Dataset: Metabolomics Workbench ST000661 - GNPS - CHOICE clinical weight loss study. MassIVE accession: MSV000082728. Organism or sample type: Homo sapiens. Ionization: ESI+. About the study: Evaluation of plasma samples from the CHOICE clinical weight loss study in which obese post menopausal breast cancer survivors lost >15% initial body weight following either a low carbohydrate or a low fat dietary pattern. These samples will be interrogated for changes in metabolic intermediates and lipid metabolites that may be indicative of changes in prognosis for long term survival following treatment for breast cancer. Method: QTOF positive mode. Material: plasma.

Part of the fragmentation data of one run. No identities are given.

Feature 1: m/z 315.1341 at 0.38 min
* 80.9510 -> 1379
* 82.9466 -> 1086
* 96.9238 -> 485
* 98.9192 -> 749
* 112.9032 -> 400
* 114.8943 -> 2508
* 116.8925 -> 1221
* 135.0056 -> 2521
* 150.9758 -> 9999
* 169.0750 -> 898
* 175.0354 -> 332
* 185.1088 -> 1024
* 196.8618 -> 1585
* 197.1050 -> 705
* 198.8640 -> 2529
* 199.1218 -> 354
* 212.0974 -> 1005
* 213.1066 -> 366
* 216.1175 -> 369
* 224.1074 -> 939
* 225.1017 -> 1035
* 227.1181 -> 3946
* 232.9890 -> 4228
* 233.0471 -> 766
* 240.0922 -> 583
* 254.9777 -> 902
* 255.1141 -> 4024
* 256.8226 -> 1005
* 256.8481 -> 1408
* 257.0787 -> 402
* 269.1284 -> 1617
* 270.1086 -> 1237
* 287.1380 -> 957
* 297.1265 -> 649
* 297.1355 -> 1298

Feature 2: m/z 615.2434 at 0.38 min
* 112.8989 -> 1468
* 136.9398 -> 1240
* 186.9952 -> 707
* 204.9681 -> 727
* 270.8284 -> 1329
* 270.9464 -> 1401
* 276.9082 -> 2147
* 284.9642 -> 1283
* 286.9343 -> 721
* 286.9731 -> 3364
* 287.0631 -> 3423
* 292.8747 -> 1286
* 294.8699 -> 873
* 300.9460 -> 738
* 315.1261 -> 810
* 319.0120 -> 3708
* 336.9682 -> 893
* 352.9542 -> 947
* 376.9354 -> 709
* 434.9597 -> 888
* 434.9685 -> 634
* 450.8004 -> 1097
* 450.9312 -> 775
* 450.9787 -> 1725
* 451.0689 -> 5141
* 458.9749 -> 2020
* 464.9432 -> 655
* 474.9640 -> 663
* 516.8405 -> 1521
* 516.8903 -> 1106
* 516.9572 -> 691
* 517.0679 -> 691
* 530.9832 -> 841
* 532.8118 -> 772
* 597.2304 -> 3386
* 615.2502 -> 9999

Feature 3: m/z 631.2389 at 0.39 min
* 112.8959 -> 1918
* 136.9390 -> 2276
* 138.9375 -> 2318
* 202.9684 -> 1445
* 204.9674 -> 2033
* 218.9417 -> 1522
* 220.9411 -> 1788
* 234.9217 -> 1802
* 270.8296 -> 2602
* 270.9478 -> 2337
* 284.9714 -> 2422
* 286.9765 -> 2583
* 287.0640 -> 3047
* 292.8712 -> 1927
* 294.8757 -> 2920
* 299.1393 -> 8168
* 300.9453 -> 1930
* 302.9443 -> 5981
* 303.0391 -> 9999
* 315.0952 -> 2198
* 319.0118 -> 1925
* 352.9457 -> 2365
* 353.0070 -> 1472
* 392.9033 -> 2717
* 450.9286 -> 3015
* 450.9784 -> 1664
* 466.9516 -> 4021
* 467.0451 -> 8241
* 513.2089 -> 1775
* 530.9883 -> 1467
* 532.8100 -> 4926
* 532.8573 -> 2712
* 532.9794 -> 3166
* 548.9456 -> 4704
* 613.2232 -> 3637
* 631.2346 -> 9545

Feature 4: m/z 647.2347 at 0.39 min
* 112.8963 -> 1092
* 136.9408 -> 2905
* 138.9385 -> 1975
* 218.9426 -> 2971
* 220.9438 -> 2358
* 234.9173 -> 1332
* 270.8290 -> 1124
* 270.9493 -> 1576
* 284.9739 -> 2156
* 286.9686 -> 1765
* 292.8917 -> 1274
* 294.8772 -> 1423
* 300.9470 -> 2729
* 302.9464 -> 5908
* 303.0394 -> 3527
* 316.9176 -> 1380
* 318.9223 -> 1742
* 319.0117 -> 9999
* 368.8625 -> 1073
* 382.9502 -> 1474
* 450.8080 -> 1515
* 450.9727 -> 988
* 464.9506 -> 2170
* 466.7806 -> 1609
* 466.9530 -> 4990
* 467.0416 -> 2481
* 482.9249 -> 5873
* 483.0237 -> 4023
* 546.9559 -> 1451
* 548.7844 -> 4069
* 548.9520 -> 3054
* 564.7671 -> 1474
* 564.9167 -> 1590
* 564.9390 -> 2539
* 629.2290 -> 2002
* 647.2310 -> 5908

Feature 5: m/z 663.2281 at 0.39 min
* 136.9397 -> 3071
* 138.9391 -> 2101
* 218.9425 -> 2761
* 220.9413 -> 2478
* 234.9158 -> 1411
* 236.9155 -> 914
* 284.9754 -> 697
* 292.8775 -> 798
* 294.8751 -> 869
* 300.9442 -> 3708
* 302.9438 -> 3239
* 303.0369 -> 1689
* 316.9196 -> 1872
* 318.9179 -> 4763
* 319.0125 -> 9999
* 382.9485 -> 723
* 384.9545 -> 756
* 400.9248 -> 1224
* 401.0239 -> 612
* 416.8913 -> 782
* 445.1888 -> 900
* 464.9510 -> 1404
* 466.7754 -> 1363
* 466.9493 -> 2037
* 466.9810 -> 592
* 467.0408 -> 751
* 480.9243 -> 2302
* 482.9239 -> 5908
* 483.0155 -> 2193
* 483.0385 -> 654
* 498.8972 -> 2265
* 498.9851 -> 1285
* 562.9301 -> 1949
* 564.7619 -> 1263
* 564.9265 -> 6669
* 580.8958 -> 1741

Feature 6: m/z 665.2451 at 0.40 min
* 136.9389 -> 3737
* 138.9390 -> 1166
* 220.9433 -> 2073
* 222.9867 -> 1316
* 234.9181 -> 1544
* 292.8777 -> 1293
* 302.9432 -> 2411
* 303.0411 -> 1754
* 315.0993 -> 2859
* 315.1325 -> 5156
* 318.9193 -> 1237
* 319.0161 -> 4433
* 320.9115 -> 1241
* 321.0134 -> 4448
* 333.1101 -> 2529
* 345.0847 -> 2456
* 386.9603 -> 2477
* 443.1445 -> 3049
* 468.7771 -> 2044
* 483.0123 -> 1384
* 485.0089 -> 1941
* 500.9977 -> 1692
* 511.2091 -> 2846
* 529.2068 -> 4531
* 544.9684 -> 1176
* 564.9557 -> 2096
* 566.9360 -> 4047
* 567.0566 -> 1499
* 567.1901 -> 2934
* 569.1950 -> 1202
* 582.9218 -> 3039
* 587.2209 -> 2441
* 604.8060 -> 1239
* 629.2253 -> 2527
* 647.2409 -> 3935
* 665.2484 -> 9999

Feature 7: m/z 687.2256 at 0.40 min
* 112.8975 -> 1077
* 114.8934 -> 1260
* 136.9409 -> 3398
* 218.9445 -> 1003
* 234.9177 -> 2534
* 292.8748 -> 2680
* 294.8726 -> 4589
* 294.9325 -> 1495
* 308.8466 -> 1584
* 310.8474 -> 4943
* 310.9542 -> 921
* 316.9175 -> 1394
* 318.9211 -> 933
* 319.0097 -> 6352
* 332.8922 -> 1849
* 334.9001 -> 1081
* 392.8562 -> 1466
* 392.9044 -> 3881
* 392.9543 -> 2527
* 408.8226 -> 1232
* 465.1186 -> 2722
* 483.1404 -> 861
* 488.8267 -> 2309
* 490.7990 -> 964
* 490.8261 -> 9999
* 490.9207 -> 3733
* 506.7974 -> 980
* 512.8697 -> 986
* 514.9664 -> 889
* 588.7853 -> 1433
* 588.8110 -> 8193
* 588.8964 -> 2671
* 604.7744 -> 1498
* 627.0634 -> 1526
* 669.2040 -> 2364
* 687.2205 -> 5053

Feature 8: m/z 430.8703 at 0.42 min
* 136.9405 -> 9848
* 234.9170 -> 9999
* 332.8938 -> 6708
* 430.8701 -> 765

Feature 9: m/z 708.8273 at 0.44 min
* 136.9402 -> 2795
* 218.9417 -> 1626
* 234.9172 -> 5683
* 316.9187 -> 6381
* 332.8934 -> 6596
* 414.8966 -> 4148
* 430.8715 -> 830
* 512.8729 -> 8407
* 528.8486 -> 1437
* 610.8509 -> 9999
* 626.8229 -> 307
* 708.8264 -> 3857

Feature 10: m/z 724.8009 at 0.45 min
* 136.9404 -> 2182
* 234.9171 -> 5395
* 332.8934 -> 9999
* 430.8704 -> 2646
* 528.8480 -> 7987
* 624.8119 -> 335
* 626.8221 -> 8036
* 724.8024 -> 3342

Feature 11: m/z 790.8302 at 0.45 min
* 136.9400 -> 1714
* 218.9429 -> 2408
* 234.9180 -> 4890
* 300.9438 -> 884
* 316.9194 -> 8822
* 332.8923 -> 4970
* 334.8854 -> 586
* 396.7961 -> 273
* 398.9172 -> 1468
* 398.9378 -> 927
* 414.8980 -> 5209
* 430.8747 -> 878
* 496.8991 -> 6205
* 512.8743 -> 7197
* 512.9592 -> 492
* 528.8237 -> 368
* 528.8503 -> 748
* 594.8340 -> 279
* 594.8734 -> 8549
* 594.9135 -> 654
* 594.9412 -> 418
* 610.8498 -> 7582
* 626.8240 -> 687
* 692.7381 -> 452
* 692.8499 -> 3278
* 692.9360 -> 783
* 708.8213 -> 274
* 790.8309 -> 9999

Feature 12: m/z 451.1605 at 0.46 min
* 136.9394 -> 988
* 136.9763 -> 416
* 165.0326 -> 399
* 254.9140 -> 568
* 270.9474 -> 9999
* 331.1190 -> 485
* 331.1365 -> 1410
* 352.8865 -> 668
* 352.9048 -> 668
* 352.9519 -> 6225
* 377.0913 -> 690
* 387.1941 -> 875
* 395.1048 -> 1501
* 433.1566 -> 555

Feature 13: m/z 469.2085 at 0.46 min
* 94.9270 -> 151
* 136.9424 -> 181
* 176.8725 -> 309
* 212.9813 -> 565
* 243.0189 -> 161
* 270.0931 -> 170
* 270.9460 -> 1991
* 272.9442 -> 2302
* 273.0340 -> 682
* 287.0544 -> 350
* 288.9312 -> 175
* 289.0451 -> 263
* 289.0563 -> 257
* 326.9100 -> 93
* 332.1313 -> 470
* 355.0733 -> 1410
* 368.9165 -> 397
* 370.9206 -> 1761
* 371.0277 -> 1193
* 371.1021 -> 1144
* 371.1510 -> 298
* 388.2009 -> 407
* 396.1076 -> 1849
* 424.8918 -> 106
* 452.1563 -> 933
* 452.1894 -> 110
* 469.2127 -> 9999

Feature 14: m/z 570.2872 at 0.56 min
* 116.9683 -> 1527
* 195.0358 -> 9999
* 570.2869 -> 6542

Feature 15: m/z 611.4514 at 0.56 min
* 219.1739 -> 3642
* 376.2585 -> 5703
* 611.4512 -> 9999

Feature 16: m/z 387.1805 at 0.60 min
* 69.0374 -> 444
* 93.0810 -> 773
* 105.0713 -> 9999
* 116.9730 -> 867
* 121.0679 -> 882
* 156.0830 -> 1001
* 195.0349 -> 373
* 327.0771 -> 2900
* 346.0220 -> 1988
* 387.1750 -> 8339

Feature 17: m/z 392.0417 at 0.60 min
* 219.1153 -> 586
* 293.1881 -> 1130
* 302.1929 -> 459
* 376.2569 -> 9999

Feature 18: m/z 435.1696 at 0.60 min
* 82.9929 -> 335
* 83.0522 -> 335
* 117.0106 -> 873
* 135.0210 -> 390
* 147.0204 -> 740
* 159.0189 -> 307
* 165.0308 -> 1937
* 183.0422 -> 2827
* 229.0025 -> 7343
* 376.2601 -> 1936
* 379.1101 -> 1485
* 417.1625 -> 540
* 435.1695 -> 9999

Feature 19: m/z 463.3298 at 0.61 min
* 88.0794 -> 956
* 287.1988 -> 1016
* 376.2591 -> 9999
* 376.2830 -> 465
* 383.9678 -> 470
* 384.9663 -> 471
* 444.9882 -> 759
* 463.3269 -> 8979

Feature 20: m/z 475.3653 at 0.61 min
* 100.1147 -> 934
* 302.1831 -> 255
* 376.2585 -> 7250
* 414.2052 -> 486
* 415.2067 -> 3383
* 416.2127 -> 225
* 434.1795 -> 612
* 475.3632 -> 9999

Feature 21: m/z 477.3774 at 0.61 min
* 101.0713 -> 751
* 101.1077 -> 167
* 102.0952 -> 671
* 102.1300 -> 4121
* 209.1256 -> 720
* 376.2602 -> 4255
* 377.2558 -> 645
* 378.2702 -> 646
* 417.1744 -> 339
* 443.1838 -> 349
* 450.2063 -> 1409
* 477.3771 -> 9999

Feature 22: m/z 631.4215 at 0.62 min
* 152.0617 -> 334
* 167.0856 -> 9999
* 256.1695 -> 7709
* 437.1917 -> 385
* 571.0889 -> 784
* 631.4183 -> 2995

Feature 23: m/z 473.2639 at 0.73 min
* 59.0675 -> 2392
* 97.0749 -> 214
* 116.9688 -> 783
* 195.0341 -> 2090
* 201.0425 -> 205
* 232.9859 -> 663
* 236.9308 -> 446
* 237.0796 -> 334
* 279.0904 -> 1875
* 279.1006 -> 766
* 304.8691 -> 506
* 390.9705 -> 716
* 412.9628 -> 735
* 413.0173 -> 588
* 455.1719 -> 154
* 473.2623 -> 9999

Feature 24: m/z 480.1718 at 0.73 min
* 116.9676 -> 1835
* 195.0367 -> 9999
* 281.0500 -> 482
* 286.1419 -> 2359
* 286.1740 -> 438
* 335.0134 -> 1263
* 351.0307 -> 485
* 383.9678 -> 338
* 399.9567 -> 518
* 407.1046 -> 2900
* 462.1852 -> 371
* 463.1622 -> 1764
* 463.1987 -> 371

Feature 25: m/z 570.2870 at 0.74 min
* 116.9691 -> 1409
* 195.0357 -> 9999
* 570.2863 -> 8388

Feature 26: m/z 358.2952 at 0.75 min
* 85.0303 -> 1551
* 98.9701 -> 66
* 98.9760 -> 66
* 197.1897 -> 290
* 256.9631 -> 2141
* 274.9749 -> 369
* 299.2224 -> 710
* 299.2338 -> 96
* 323.2628 -> 380
* 341.0906 -> 185
* 341.1003 -> 123
* 358.2954 -> 9999

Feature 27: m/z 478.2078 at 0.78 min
* 83.0533 -> 357
* 216.9385 -> 346
* 269.1316 -> 514
* 297.1248 -> 946
* 346.0133 -> 437
* 359.1610 -> 446
* 377.0298 -> 456
* 390.1760 -> 310
* 393.0918 -> 466
* 405.1208 -> 1105
* 405.1430 -> 789
* 450.2045 -> 1553
* 460.1890 -> 1849
* 461.1839 -> 5668
* 478.2028 -> 9999

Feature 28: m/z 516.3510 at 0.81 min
* 57.0715 -> 267
* 85.1072 -> 869
* 86.1056 -> 328
* 103.0402 -> 359
* 121.0657 -> 518
* 131.0685 -> 809
* 147.0650 -> 428
* 184.0702 -> 4328
* 241.1420 -> 731
* 247.2034 -> 741
* 291.2299 -> 1608
* 373.1802 -> 666
* 409.1626 -> 1430
* 410.1583 -> 1193
* 410.1767 -> 1653
* 473.1478 -> 494
* 474.1499 -> 8375
* 499.3326 -> 2970
* 514.6950 -> 267
* 516.3555 -> 9999

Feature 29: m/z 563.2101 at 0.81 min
* 116.9702 -> 1432
* 134.9776 -> 484
* 152.9911 -> 386
* 195.0351 -> 9999
* 369.0316 -> 600
* 563.2152 -> 2663

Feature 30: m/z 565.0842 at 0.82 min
* 116.9676 -> 638
* 195.0353 -> 3559
* 268.9498 -> 529
* 295.0021 -> 420
* 310.9974 -> 404
* 329.0082 -> 1954
* 371.0539 -> 9999
* 509.2111 -> 491
* 565.0811 -> 637
